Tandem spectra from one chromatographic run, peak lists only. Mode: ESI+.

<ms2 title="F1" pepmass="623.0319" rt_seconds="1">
<MZ>125.966 269.924 289.932 290.917 291.926 331.945 333.940 351.951 353.947 373.958 393.964 395.960 413.971 415.966 455.984 457.980 475.990 477.986 478.985 540.005 541.005 558.016 559.019 623.032</MZ>
<ab>44 49 72 38 46 115 39 90 47 51 222 45 137 134 187 59 215 350 38 948 94 299 39 1000</ab>
</ms2>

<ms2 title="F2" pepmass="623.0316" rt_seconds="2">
<MZ>269.924 287.936 289.932 290.916 291.927 331.944 333.940 351.952 353.948 373.957 393.964 413.972 415.967 455.983 457.979 475.989 477.986 540.004 541.007 558.015 623.031</MZ>
<ab>45 42 66 43 39 106 39 72 40 38 193 128 133 192 62 195 370 951 100 316 1000</ab>
</ms2>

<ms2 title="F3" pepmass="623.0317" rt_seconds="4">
<MZ>269.925 287.935 289.932 291.927 331.945 333.941 351.951 353.947 373.957 393.964 413.971 415.966 455.983 457.980 475.991 477.986 478.984 540.004 541.007 558.015 623.032</MZ>
<ab>42 36 63 43 118 37 76 38 38 203 113 128 189 48 195 332 40 894 105 273 1000</ab>
</ms2>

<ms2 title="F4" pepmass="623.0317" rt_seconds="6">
<MZ>287.936 289.932 331.945 333.942 351.951 353.947 393.963 395.960 413.971 415.967 455.983 457.979 475.990 477.986 478.986 540.004 541.007 558.015 623.032</MZ>
<ab>43 61 108 38 82 48 199 39 121 126 168 53 199 332 43 926 101 282 1000</ab>
</ms2>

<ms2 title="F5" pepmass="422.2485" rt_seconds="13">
<MZ>86.067 104.079 105.041 108.052 114.099 121.038 126.039 127.015 134.070 136.039 137.022 150.057 154.030 160.110 168.048 169.052 170.045 176.014 184.044 190.033 191.991 196.048 206.027 220.115 222.002 236.114 250.130 252.102 265.067 266.111 295.123</MZ>
<ab>60 153 128 55 211 67 65 70 57 142 61 57 103 63 1000 120 80 260 568 149 62 59 347 59 169 100 69 59 67 80 62</ab>
</ms2>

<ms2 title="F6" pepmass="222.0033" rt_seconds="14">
<MZ>86.029 86.064 88.082 98.067 104.080 105.041 108.055 110.032 114.026 117.025 120.054 121.039 122.070 123.018 128.045 130.098 131.031 132.041 133.044 134.036 137.020 142.099 146.057 147.061 149.059 151.055 164.084 166.066 184.114 185.116 188.078 202.125 203.131 220.116 220.136 222.003</MZ>
<ab>116 143 57 71 166 305 40 56 67 40 43 45 40 76 61 49 46 53 40 55 72 320 881 67 60 125 105 240 334 43 68 1000 61 74 117 154</ab>
</ms2>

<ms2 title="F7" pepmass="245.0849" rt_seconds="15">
<MZ>104.078 105.042 108.053 109.011 109.995 112.023 113.007 127.025 128.027 142.063 156.080 156.116 181.078 197.145 230.159 243.157 245.085</MZ>
<ab>137 80 114 65 234 65 125 1000 66 303 71 54 96 160 47 85 71</ab>
</ms2>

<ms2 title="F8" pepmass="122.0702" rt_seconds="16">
<MZ>77.006 79.022 80.026 95.019 103.025 104.030 105.017 105.042 106.045</MZ>
<ab>342 366 43 149 729 115 125 1000 135</ab>
</ms2>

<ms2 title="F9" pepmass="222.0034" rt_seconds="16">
<MZ>79.022 91.024 103.025 105.041 106.045 107.021 117.032 121.039 123.017 123.054 128.043 132.059 133.040 133.064 134.010 134.036 134.071 135.018 136.037 146.058 147.020 148.052 149.059 150.040 151.052 152.055 162.035 164.086 165.033 165.070 166.066 172.076 180.081 184.117 202.126 220.140</MZ>
<ab>142 132 141 1000 91 237 59 123 88 49 60 63 114 112 69 106 106 80 83 270 131 48 230 60 325 58 92 268 96 54 62 50 45 51 248 54</ab>
</ms2>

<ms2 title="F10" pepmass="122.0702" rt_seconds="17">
<MZ>77.006 78.009 79.022 80.025 95.019 103.026 104.030 105.016 105.041 106.045</MZ>
<ab>345 41 397 44 140 840 128 108 1000 144</ab>
</ms2>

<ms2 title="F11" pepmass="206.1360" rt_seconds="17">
<MZ>79.022 103.025 105.042 107.021 108.025 128.024 146.036</MZ>
<ab>109 47 192 1000 71 98 279</ab>
</ms2>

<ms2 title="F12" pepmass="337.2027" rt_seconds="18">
<MZ>105.041 106.045 122.071 136.051 164.049 229.118 243.097 257.114 285.111</MZ>
<ab>1000 74 166 42 106 70 90 292 160</ab>
</ms2>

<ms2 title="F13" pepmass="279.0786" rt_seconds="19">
<MZ>92.019 95.030 105.041 108.016 122.044 124.061 125.064 145.065 155.989 160.090 186.014 195.074 204.026 213.096 261.979 262.982 277.003 279.079</MZ>
<ab>273 55 156 692 96 1000 65 56 438 52 247 67 513 187 334 49 524 105</ab>
</ms2>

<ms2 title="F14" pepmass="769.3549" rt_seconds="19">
<MZ>194.074 222.071 226.138 291.134 319.130 320.133 376.154 377.157 447.230 448.233 475.226 476.229</MZ>
<ab>63 251 54 100 588 104 1000 220 151 44 180 46</ab>
</ms2>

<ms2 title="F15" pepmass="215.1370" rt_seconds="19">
<MZ>91.024 105.041 118.038 119.041 121.003 130.040 145.053 146.056 215.137</MZ>
<ab>59 119 1000 65 83 407 832 62 896</ab>
</ms2>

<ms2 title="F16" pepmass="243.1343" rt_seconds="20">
<MZ>79.022 103.025 105.041 106.044 173.087 200.088 243.135</MZ>
<ab>65 110 1000 98 55 70 51</ab>
</ms2>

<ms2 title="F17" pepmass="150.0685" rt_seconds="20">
<MZ>77.006 79.022 95.020 103.025 105.016 105.041 106.045</MZ>
<ab>137 235 45 366 52 1000 66</ab>
</ms2>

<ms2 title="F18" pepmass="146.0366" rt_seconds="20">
<MZ>90.015 91.024 92.027 117.031 118.038 119.041</MZ>
<ab>53 1000 81 692 772 80</ab>
</ms2>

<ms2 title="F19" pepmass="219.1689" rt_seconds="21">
<MZ>79.022 103.026 105.041 106.045 149.084 219.169</MZ>
<ab>59 111 1000 59 64 418</ab>
</ms2>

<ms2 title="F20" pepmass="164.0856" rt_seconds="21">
<MZ>79.022 103.025 105.041 106.044 144.020</MZ>
<ab>123 340 1000 96 68</ab>
</ms2>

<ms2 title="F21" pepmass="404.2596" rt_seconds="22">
<MZ>105.042 134.071 136.037 137.022 137.038 404.259</MZ>
<ab>129 55 1000 123 68 123</ab>
</ms2>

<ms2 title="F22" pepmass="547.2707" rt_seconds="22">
<MZ>105.041 137.019 251.111 323.149 333.070 334.074 348.096 380.084 389.135 401.171 417.168 461.193 473.196 474.199 475.202 529.262 545.314 547.271</MZ>
<ab>112 45 42 63 401 42 92 42 49 112 73 42 1000 238 50 92 118 194</ab>
</ms2>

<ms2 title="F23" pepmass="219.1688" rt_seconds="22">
<MZ>79.022 103.026 105.042 106.045 145.076 149.086 159.098 203.125 219.168</MZ>
<ab>63 103 1000 89 42 44 43 45 456</ab>
</ms2>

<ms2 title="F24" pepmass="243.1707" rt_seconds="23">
<MZ>79.023 91.024 95.055 103.026 105.041 106.044 124.086 129.044 158.076 173.087 243.171</MZ>
<ab>83 117 66 98 1000 67 41 58 48 115 370</ab>
</ms2>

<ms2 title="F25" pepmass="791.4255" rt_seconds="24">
<MZ>150.068 151.072 164.086 165.089 178.102 210.095 306.159 307.163 359.188 373.205 374.208 377.236 378.239 387.184 388.188 405.232 406.235 407.238 554.321 582.316 583.319 584.323 791.425</MZ>
<ab>601 65 482 54 96 258 342 54 87 686 178 634 146 335 74 1000 276 48 58 686 253 57 40</ab>
</ms2>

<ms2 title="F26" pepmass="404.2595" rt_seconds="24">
<MZ>105.041 136.037 137.021 404.258</MZ>
<ab>95 1000 398 144</ab>
</ms2>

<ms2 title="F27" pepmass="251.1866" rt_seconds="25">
<MZ>67.020 79.021 81.037 91.022 93.039 95.056 103.025 105.041 107.058 109.073 129.009 143.062 222.074 223.077</MZ>
<ab>68 71 88 59 102 122 48 226 40 46 49 42 1000 174</ab>
</ms2>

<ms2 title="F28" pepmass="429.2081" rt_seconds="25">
<MZ>70.031 71.035 105.041 136.037 146.037 173.051 174.035 229.139 270.111 271.114 298.107 299.110 309.162 351.206</MZ>
<ab>1000 49 124 42 322 239 50 109 564 89 287 41 53 54</ab>
</ms2>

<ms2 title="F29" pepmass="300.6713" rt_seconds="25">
<MZ>100.083 128.082 129.085 132.056 149.060 155.041 156.080 161.039 164.085 165.089</MZ>
<ab>179 703 48 46 128 104 214 41 1000 119</ab>
</ms2>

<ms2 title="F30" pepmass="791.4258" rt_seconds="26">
<MZ>150.069 151.073 164.085 178.103 179.105 210.095 306.159 307.163 363.182 373.205 374.208 377.236 378.240 387.184 388.189 405.233 406.236 407.237 451.192 473.225 474.229 554.321 582.316 583.320 584.324 791.425</MZ>
<ab>587 49 472 987 104 268 291 76 70 731 176 565 142 312 80 1000 298 50 104 275 81 56 593 213 58 117</ab>
</ms2>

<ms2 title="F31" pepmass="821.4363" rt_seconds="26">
<MZ>121.038 137.036 150.068 151.071 161.038 163.055 164.085 178.103 179.050 179.105 204.120 210.096 240.108 275.116 276.123 320.174 346.192 347.197 373.204 374.191 387.184 389.200 391.252 392.256 407.248 408.252 419.248 420.252 435.244 436.246 517.254 523.277 551.273 552.279 553.284 821.436</MZ>
<ab>94 83 908 76 124 74 107 1000 770 109 128 125 301 76 81 79 521 114 165 124 202 218 378 99 736 184 376 116 897 265 77 182 451 327 89 660</ab>
</ms2>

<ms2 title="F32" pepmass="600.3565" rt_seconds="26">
<MZ>100.083 128.081 129.085 150.068 156.080 157.083 164.086 186.129 283.189 391.215 446.296 447.299</MZ>
<ab>45 1000 87 429 950 105 211 105 216 83 157 48</ab>
</ms2>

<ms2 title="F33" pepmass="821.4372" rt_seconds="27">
<MZ>121.038 137.036 150.069 151.072 161.038 164.086 178.103 179.050 179.106 180.054 204.121 210.096 232.118 240.108 275.120 276.123 336.171 346.194 347.196 373.204 374.191 387.186 389.199 391.252 407.248 408.251 419.249 420.249 435.244 436.247 517.252 523.278 551.273 552.280 553.282 821.436</MZ>
<ab>110 87 884 78 145 146 1000 760 100 81 155 120 80 309 86 85 78 539 123 139 123 176 189 331 620 160 352 89 923 209 124 175 373 267 79 584</ab>
</ms2>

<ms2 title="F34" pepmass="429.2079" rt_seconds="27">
<MZ>70.031 93.040 105.042 106.044 107.056 109.036 120.057 121.040 123.055 127.051 135.095 136.037 137.021 145.077 146.038 149.073 157.079 161.073 169.080 173.049 174.041 190.104 192.120 201.048 229.140 244.114 270.110 271.114 298.108 299.110 332.175 333.190 349.191 351.204 426.265 427.207</MZ>
<ab>1000 61 556 60 62 60 66 74 63 60 62 354 88 98 406 75 62 115 84 183 100 79 130 86 133 68 434 92 268 62 91 61 64 99 63 97</ab>
</ms2>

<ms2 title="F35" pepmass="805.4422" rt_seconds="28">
<MZ>150.068 161.037 164.085 178.102 179.106 210.095 222.096 238.127 320.175 359.188 363.218 373.205 374.207 377.234 387.184 388.188 391.219 391.253 392.254 405.233 406.232 419.248 420.251 455.213 473.224 568.302 569.309 596.330 597.335 746.367 805.441</MZ>
<ab>299 52 175 1000 109 164 58 80 86 73 57 723 175 58 229 46 120 457 132 148 42 855 214 53 110 125 42 409 166 70 115</ab>
</ms2>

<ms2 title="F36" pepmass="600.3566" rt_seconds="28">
<MZ>100.083 105.041 128.082 129.085 150.068 156.080 157.084 164.085 186.131 283.190 319.189 391.214 446.297 447.296 597.296 598.325</MZ>
<ab>42 46 1000 59 278 898 107 203 56 190 44 59 111 60 42 46</ab>
</ms2>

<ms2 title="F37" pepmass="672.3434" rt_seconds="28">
<MZ>100.083 101.086 128.081 135.056 146.094 155.042 156.080 164.086 176.087 192.083 220.080 224.148 233.113 242.160 282.151 301.181 319.191 347.188 348.191 378.214 474.292 475.296</MZ>
<ab>576 48 101 47 84 65 112 50 108 313 162 74 108 84 90 70 88 1000 229 51 503 161</ab>
</ms2>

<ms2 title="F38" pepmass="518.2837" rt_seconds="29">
<MZ>100.083 101.086 105.042 121.038 128.081 136.037 144.079 146.094 154.101 156.080 164.086 174.071 176.087 177.089 192.083 202.070 205.116 224.148 233.113 242.161 301.179 302.182 303.196 319.191 347.188 348.191 474.292 475.298</MZ>
<ab>734 42 77 146 219 46 48 323 52 150 178 123 455 48 115 78 45 117 193 155 185 51 111 84 1000 207 220 65</ab>
</ms2>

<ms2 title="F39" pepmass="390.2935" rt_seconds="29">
<MZ>105.041 106.045 176.123 177.127 190.140 204.157 205.159 272.188 290.199 291.203 304.217 390.293</MZ>
<ab>839 80 800 97 179 938 121 120 1000 194 251 109</ab>
</ms2>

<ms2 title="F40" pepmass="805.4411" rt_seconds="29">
<MZ>150.068 161.038 164.085 165.089 178.102 179.106 196.078 210.094 222.096 238.129 274.132 290.125 306.160 359.190 363.219 373.206 374.210 377.237 378.241 387.188 391.215 391.252 401.202 405.231 406.235 415.219 419.249 420.251 473.221 540.302 568.301 569.306 596.332 597.335 746.367 805.438</MZ>
<ab>241 88 640 61 1000 140 118 139 159 387 64 72 133 160 95 275 107 285 106 85 199 241 112 430 124 81 399 131 140 143 342 112 166 97 139 240</ab>
</ms2>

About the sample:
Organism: Moorena bouillonii
MS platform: impact HD
Run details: setting: Guam; shrimp association: shrimp; extract: dichloromethane-methanol (2:1); material: cyanobacterial biomass; latitude and longitude as deposited: 13.32 N, 144.65 E
Data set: Moorena bouillonii extracts
Keywords: Cyanobacterium, Moorena bouillonii
